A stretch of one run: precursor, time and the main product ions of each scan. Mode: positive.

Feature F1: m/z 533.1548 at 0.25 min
strong (>30%): 191.038 200.044 272.065 353.092 362.097
medium (5-30%): 182.033 261.029 263.059 279.038 281.070 321.050 344.086 363.098 381.072

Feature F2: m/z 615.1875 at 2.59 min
strong (>30%): 337.105
medium (5-30%): 301.072 338.108
weak (<5%): 339.103

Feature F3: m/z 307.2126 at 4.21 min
strong (>30%): 171.014
medium (5-30%): 121.012 138.009 139.019 153.004 154.003 155.019 169.036 172.013 305.155
weak (<5%): 186.016 228.031 231.075 265.107

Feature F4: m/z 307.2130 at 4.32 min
strong (>30%): 121.014 171.013
medium (5-30%): 109.048 137.006 153.005 155.018 155.044 157.965 163.033 172.014 223.122 229.113 247.096 305.155

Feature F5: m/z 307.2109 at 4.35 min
strong (>30%): 155.020 171.014 173.010
medium (5-30%): 121.016 137.007 139.019 153.006 156.022 156.998 172.022 186.047 255.088 257.109 305.165

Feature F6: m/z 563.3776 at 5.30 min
strong (>30%): 563.373
medium (5-30%): 365.096 389.054
weak (<5%): 127.024 216.974 289.103 305.921 354.980 364.923 382.898 401.961 436.058 464.953 466.997

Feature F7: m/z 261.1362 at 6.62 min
strong (>30%): 184.099
medium (5-30%): 84.963 98.972 128.107 132.080 132.901 136.068 160.989 167.073 170.942 183.091 184.144 185.107 261.134

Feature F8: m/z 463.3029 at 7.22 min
strong (>30%): 463.300
medium (5-30%): 132.131 137.094 137.927 153.015 185.134 199.098 225.048 229.038 255.088 353.175 362.055 437.725 443.118

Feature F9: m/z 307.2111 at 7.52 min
strong (>30%): 171.013
medium (5-30%): 105.040 121.014 133.077 137.013 153.000 155.022 157.013 168.870 172.015 173.009 218.865 305.154 305.246

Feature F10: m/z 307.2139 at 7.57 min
strong (>30%): 155.020 171.014
medium (5-30%): 97.980 137.009 152.999 157.017 172.020 173.013 189.033 192.998 197.012 213.025 223.118 239.115

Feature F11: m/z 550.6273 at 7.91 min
strong (>30%): 550.627
medium (5-30%): 121.102 184.070 244.149 270.885 299.057 311.025 317.886 321.214 362.004 386.294 389.099 405.277 420.217

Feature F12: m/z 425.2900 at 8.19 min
strong (>30%): 425.288
medium (5-30%): 98.094 163.147 167.006 171.014 177.008 189.005 190.008 193.017 208.915 220.957 313.206 371.238
weak (<5%): 158.997

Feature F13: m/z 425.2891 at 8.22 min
strong (>30%): 425.286
medium (5-30%): 115.967 117.998 171.009 175.007 191.001 205.023 213.893 228.974 298.207 301.129 324.328 353.043 423.292

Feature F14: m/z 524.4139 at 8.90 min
strong (>30%): 522.598
medium (5-30%): 116.107 127.084 148.986 151.001 191.187 225.026 262.976 264.266 266.218 313.292 521.303 522.654 522.911

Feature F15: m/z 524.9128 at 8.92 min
strong (>30%): 522.599
medium (5-30%): 117.074 159.116 168.078 184.955 187.930 252.986 264.189 270.324 313.282 320.942 340.205 404.930 523.330

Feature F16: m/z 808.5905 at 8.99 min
strong (>30%): 146.981 184.074 808.589
medium (5-30%): 185.077 207.999 603.539 604.534 623.492 625.522 626.584 749.511 750.501 751.570 806.565

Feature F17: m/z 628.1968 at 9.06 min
strong (>30%): 223.065 225.044 285.011 299.064 355.072 356.072 359.030
medium (5-30%): 167.055 266.999 281.049 303.022 357.067 360.026 371.103

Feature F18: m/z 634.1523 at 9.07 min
strong (>30%): 634.155
medium (5-30%): 225.044 287.009 300.067 301.058 302.071 355.069 356.074 357.071 358.068 359.074 361.029 373.094 432.089

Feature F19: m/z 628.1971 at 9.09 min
strong (>30%): 223.063 225.045 285.011 299.062 355.072 356.072
medium (5-30%): 224.071 281.051 300.061 357.070 359.031 360.024 371.103 373.083

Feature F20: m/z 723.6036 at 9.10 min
strong (>30%): 723.604
weak (<5%): 93.106 133.086 184.070 189.121 227.048 337.277 459.338 542.490 543.490 578.525 579.530 579.881 666.470

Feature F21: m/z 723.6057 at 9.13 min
strong (>30%): 723.605
medium (5-30%): 542.493
weak (<5%): 146.981 184.072 337.277 358.129 411.363 511.252 549.410 579.532 613.401 666.478 667.497 721.507

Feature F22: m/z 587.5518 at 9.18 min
strong (>30%): 587.553
medium (5-30%): 184.069 313.276 506.357
weak (<5%): 95.084 121.100 156.046 187.008 212.067 217.089 264.272 427.185 431.309 508.354

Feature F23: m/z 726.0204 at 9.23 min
strong (>30%): 175.136 184.076 313.200 337.273 447.294 505.340 563.382 679.455 723.599
medium (5-30%): 117.088 393.290 448.304 542.489 564.382

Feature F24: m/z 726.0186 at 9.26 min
strong (>30%): 337.106 337.274
medium (5-30%): 107.090 115.074 157.126 175.132 184.076 331.207 338.108 361.271 389.253 666.478 679.463 723.603

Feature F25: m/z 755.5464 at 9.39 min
strong (>30%): 184.075
medium (5-30%): 117.091 157.126 363.291 389.252 563.376 570.522 694.518
weak (<5%): 175.129 185.080 313.198 447.302 737.492 753.580

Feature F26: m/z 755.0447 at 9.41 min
strong (>30%): 184.074
medium (5-30%): 115.077 117.092 331.215 361.276 389.251 389.302 447.295 505.347 563.389 570.525 571.526 621.422 679.464

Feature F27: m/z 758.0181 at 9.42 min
strong (>30%): 184.074
medium (5-30%): 758.019
weak (<5%): 125.000 185.075 233.177 447.299

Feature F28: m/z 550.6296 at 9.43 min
strong (>30%): 550.632
weak (<5%): 81.068 157.128 189.024 226.983 254.259 280.264 280.296 282.294 300.023 332.190 337.113 407.167 484.310

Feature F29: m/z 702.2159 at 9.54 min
strong (>30%): 223.064 299.063 355.071 359.030
medium (5-30%): 167.057 184.073 225.046 285.010 341.019 356.072 357.068 360.032 371.102 429.091

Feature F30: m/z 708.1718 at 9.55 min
strong (>30%): 184.074 356.075 357.072 358.067 708.169
medium (5-30%): 225.060 299.069 300.067 301.058 355.074 359.063 360.028 361.030 362.026

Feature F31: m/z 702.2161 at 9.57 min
strong (>30%): 223.065 285.010 299.063 355.070 356.071 359.031
medium (5-30%): 184.074 225.045 300.064 341.021 357.069 360.031 371.101 429.092

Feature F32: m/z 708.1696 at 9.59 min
strong (>30%): 184.072 357.069 708.170
medium (5-30%): 185.077 223.066 286.014 287.009 291.232 299.067 301.061 356.075 358.068 359.068 362.028

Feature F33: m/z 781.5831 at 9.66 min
strong (>30%): 184.073
medium (5-30%): 115.074 117.094 175.133 233.176 331.212 355.075 389.262 447.292 505.337 563.380 621.422 679.464 737.544

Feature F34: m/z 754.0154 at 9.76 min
strong (>30%): 117.093 157.123 175.132 203.125 261.169 359.204 361.275 362.278 417.243 475.282 533.330 649.409 707.455
medium (5-30%): 592.374

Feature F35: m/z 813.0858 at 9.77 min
strong (>30%): 117.091 184.073 447.294
medium (5-30%): 115.075 157.124 233.175 389.256 505.343 506.336 563.384 621.426 622.422 679.464 737.504

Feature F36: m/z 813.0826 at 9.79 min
strong (>30%): 175.134 184.076 233.176 389.252 447.294 505.337 563.372 621.416 679.468
medium (5-30%): 117.090 291.217 737.503 738.507 795.557

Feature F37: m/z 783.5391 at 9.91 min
strong (>30%): 184.074
medium (5-30%): 87.045 115.076 117.093 157.128 203.130 233.174 417.243 475.293 515.320 533.326 591.375 649.414 765.506

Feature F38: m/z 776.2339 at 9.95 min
strong (>30%): 223.064 285.011 299.063 355.071 356.073 359.030 371.103
medium (5-30%): 167.057 225.043 281.052 341.019 357.072 360.030 429.091

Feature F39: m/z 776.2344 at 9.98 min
strong (>30%): 223.065 299.063 355.072 356.072 359.030
medium (5-30%): 167.056 225.044 285.011 300.063 341.019 357.068 360.031 371.102 429.090

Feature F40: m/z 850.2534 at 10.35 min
strong (>30%): 299.063 355.072 359.031 371.102
medium (5-30%): 223.066 225.044 285.011 300.063 341.019 356.072 357.071 360.033 373.087 429.091

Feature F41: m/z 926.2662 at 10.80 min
strong (>30%): 355.072 356.072 359.030 371.100 429.089
medium (5-30%): 223.068 299.064 357.074 360.026 372.102 373.085 430.090 431.085 445.126

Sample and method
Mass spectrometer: maXis
This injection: method: positive ESI, C18 RP-UPLC, maXis Impact, methanol blank; run type: blank
Keywords: breast milk, GNPS, SEED CMI
MassIVE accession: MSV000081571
